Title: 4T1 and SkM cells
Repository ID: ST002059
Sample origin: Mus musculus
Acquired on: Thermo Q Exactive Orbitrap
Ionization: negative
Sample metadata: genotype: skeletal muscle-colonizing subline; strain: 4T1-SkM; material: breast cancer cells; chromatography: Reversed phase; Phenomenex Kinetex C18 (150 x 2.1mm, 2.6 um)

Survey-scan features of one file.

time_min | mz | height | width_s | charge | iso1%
4.57 | 91.029 | 9.0e4 | 3 | - | -
4.57 | 336.796 | 4.9e3 | 22 | - | -
4.57 | 176.046 | 4.2e3 | 23 | - | -
4.57 | 144.029 | 3.9e3 | 12 | - | -
4.57 | 116.042 | 3.9e3 | 9 | - | -
4.57 | 149.054 | 3.9e3 | 7 | - | -
4.58 | 138.018 | 4.9e3 | 8 | - | -
4.59 | 144.110 | 3.3e3 | 9 | - | -
4.60 | 132.945 | 4.7e3 | 16 | - | -
4.60 | 125.023 | 4.5e3 | 10 | - | -
4.60 | 76.957 | 4.1e3 | 6 | - | -
4.60 | 150.055 | 3.7e3 | 4 | - | -
4.60 | 135.038 | 3.4e3 | 10 | - | -
4.60 | 214.949 | 3.4e3 | 21 | - | -
4.60 | 102.063 | 2.9e3 | 4 | - | -
4.60 | 230.955 | 3.1e3 | 5 | - | -
4.60 | 138.055 | 2.9e3 | 11 | - | -
4.61 | 91.029 | 8.4e4 | 6 | - | -
4.61 | 145.923 | 3.9e3 | 6 | - | -
4.61 | 125.054 | 3.3e3 | 5 | - | -
4.61 | 163.039 | 3.0e3 | 6 | - | -
4.62 | 154.974 | 3.7e3 | 10 | - | -
4.62 | 102.026 | 3.7e3 | 12 | - | -
4.62 | 75.027 | 2.9e3 | 15 | - | -
4.63 | 198.897 | 3.9e3 | 9 | - | -
4.63 | 145.061 | 3.7e3 | 5 | - | -
4.64 | 116.078 | 4.8e3 | 5 | - | -
4.64 | 116.042 | 4.6e3 | 7 | - | -
4.65 | 96.055 | 3.4e3 | 4 | - | -
4.66 | 143.914 | 4.3e3 | 8 | - | -
4.66 | 133.024 | 3.5e3 | 7 | - | -
4.66 | 161.011 | 3.2e3 | 13 | - | -
4.66 | 104.952 | 4.0e3 | 3 | - | -
4.67 | 138.018 | 5.1e3 | 6 | - | -
4.67 | 262.819 | 3.7e3 | 2 | - | -
4.67 | 169.122 | 3.7e3 | 17 | - | -
4.67 | 172.141 | 3.0e3 | 3 | - | -
4.68 | 351.203 | 4.5e3 | 13 | - | -
4.68 | 119.932 | 3.1e3 | 6 | - | -
4.69 | 155.946 | 4.2e3 | 5 | - | -
4.69 | 180.077 | 3.9e3 | 4 | - | -
4.69 | 153.041 | 3.6e3 | 3 | - | -
4.69 | 183.138 | 2.8e3 | 5 | - | -
4.70 | 121.030 | 7.1e3 | 12 | - | -
4.70 | 192.077 | 4.3e3 | 5 | - | -
4.70 | 96.044 | 3.6e3 | 9 | - | -
4.70 | 208.072 | 3.3e3 | 3 | - | -
4.70 | 185.092 | 3.0e3 | 8 | - | -
4.71 | 203.904 | 3.8e3 | 16 | - | -
4.71 | 253.987 | 3.5e3 | 5 | - | -
4.72 | 218.852 | 3.8e3 | 16 | - | -
4.72 | 110.969 | 3.5e3 | 12 | - | -
4.72 | 111.044 | 3.4e3 | 5 | - | -
4.72 | 167.070 | 3.4e3 | 6 | - | -
4.72 | 211.133 | 3.2e3 | 12 | - | -
4.72 | 197.118 | 3.2e3 | 11 | - | -
4.72 | 258.868 | 3.0e3 | 4 | - | -
4.73 | 108.055 | 4.2e3 | 7 | - | -
4.73 | 134.071 | 4.2e3 | 5 | - | -
4.74 | 98.954 | 3.1e3 | 6 | - | -
4.74 | 149.023 | 3.0e3 | 4 | - | -
4.75 | 91.029 | 8.3e4 | 7 | - | -
4.75 | 122.966 | 3.7e3 | 17 | - | -
4.75 | 120.037 | 3.6e3 | 12 | - | -
4.75 | 143.914 | 3.1e3 | 12 | - | -
4.75 | 161.011 | 3.1e3 | 5 | - | -
4.76 | 85.998 | 3.2e3 | 10 | - | -
4.76 | 145.922 | 2.8e3 | 5 | - | -
4.76 | 274.906 | 2.6e3 | 4 | - | -
4.78 | 113.925 | 3.4e3 | 5 | - | -
4.78 | 157.068 | 2.7e3 | 4 | - | -
4.79 | 76.957 | 3.6e3 | 6 | - | -
4.79 | 141.049 | 3.4e3 | 6 | - | -
4.79 | 236.921 | 3.3e3 | 11 | - | -
4.79 | 244.874 | 3.2e3 | 3 | - | -
4.79 | 163.039 | 3.1e3 | 8 | - | -
4.79 | 112.954 | 2.5e3 | 3 | - | -
4.79 | 138.986 | 3.8e3 | 3 | - | -
4.79 | 104.952 | 3.8e3 | 10 | - | -
4.79 | 197.067 | 3.4e3 | 10 | - | -
4.79 | 109.014 | 3.2e3 | 6 | - | -
4.80 | 129.017 | 4.1e3 | 5 | - | -
4.80 | 112.022 | 2.5e3 | 7 | - | -
4.81 | 91.029 | 8.5e4 | 5 | - | -
4.81 | 154.086 | 4.7e3 | 18 | - | -
4.81 | 112.026 | 3.7e3 | 28 | - | -
4.81 | 153.041 | 3.3e3 | 7 | - | -
4.81 | 156.943 | 3.2e3 | 6 | - | -
4.81 | 155.946 | 3.0e3 | 9 | - | -
4.81 | 227.165 | 2.8e3 | 6 | - | -
4.82 | 172.141 | 3.8e3 | 7 | - | -
4.82 | 235.100 | 3.1e3 | 6 | - | -
4.83 | 149.054 | 3.9e3 | 20 | - | -
4.83 | 102.063 | 3.2e3 | 3 | - | -
4.84 | 192.077 | 3.6e3 | 5 | - | -
4.84 | 173.046 | 3.3e3 | 8 | - | -
4.84 | 199.047 | 2.7e3 | 3 | - | -
4.85 | 169.122 | 3.3e3 | 9 | - | -
4.85 | 142.086 | 3.1e3 | 6 | - | -
4.85 | 166.983 | 2.8e3 | 4 | - | -
4.85 | 83.032 | 4.3e3 | 6 | - | -
4.85 | 351.203 | 3.8e3 | 4 | - | -
4.85 | 178.941 | 2.9e3 | 10 | - | -
4.86 | 92.973 | 5.0e3 | 14 | - | -
4.86 | 186.938 | 3.4e3 | 8 | - | -
4.86 | 132.945 | 2.9e3 | 3 | - | -
4.86 | 174.961 | 2.6e3 | 4 | - | -
4.87 | 185.056 | 3.1e3 | 6 | - | -
4.87 | 216.013 | 3.0e3 | 4 | - | -
4.87 | 119.932 | 2.8e3 | 2 | - | -
4.88 | 153.055 | 3.9e3 | 6 | - | -
4.88 | 75.027 | 3.0e3 | 8 | - | -
4.88 | 145.061 | 3.0e3 | 6 | - | -
4.88 | 138.986 | 2.7e3 | 3 | - | -
4.89 | 91.029 | 8.1e4 | 3 | - | -
4.89 | 134.024 | 3.2e3 | 6 | - | -
4.89 | 149.023 | 2.9e3 | 9 | - | -
4.90 | 123.030 | 3.7e3 | 16 | - | -
4.90 | 171.047 | 3.4e3 | 9 | - | -
4.91 | 230.955 | 2.7e3 | 4 | - | -
4.91 | 96.055 | 3.2e3 | 12 | - | -
4.91 | 185.092 | 3.1e3 | 5 | - | -
4.91 | 199.097 | 3.0e3 | 4 | - | -
4.91 | 156.943 | 3.0e3 | 4 | - | -
4.91 | 242.860 | 2.7e3 | 3 | - | -
4.92 | 183.138 | 3.1e3 | 5 | - | -
4.92 | 150.961 | 3.0e3 | 3 | - | -
4.94 | 168.989 | 4.1e3 | 5 | - | -
4.94 | 227.165 | 2.6e3 | 3 | - | -
4.95 | 138.018 | 4.9e3 | 4 | - | -
4.95 | 129.018 | 4.4e3 | 2 | - | -
4.95 | 115.943 | 3.1e3 | 3 | - | -
4.97 | 104.952 | 3.5e3 | 4 | - | -
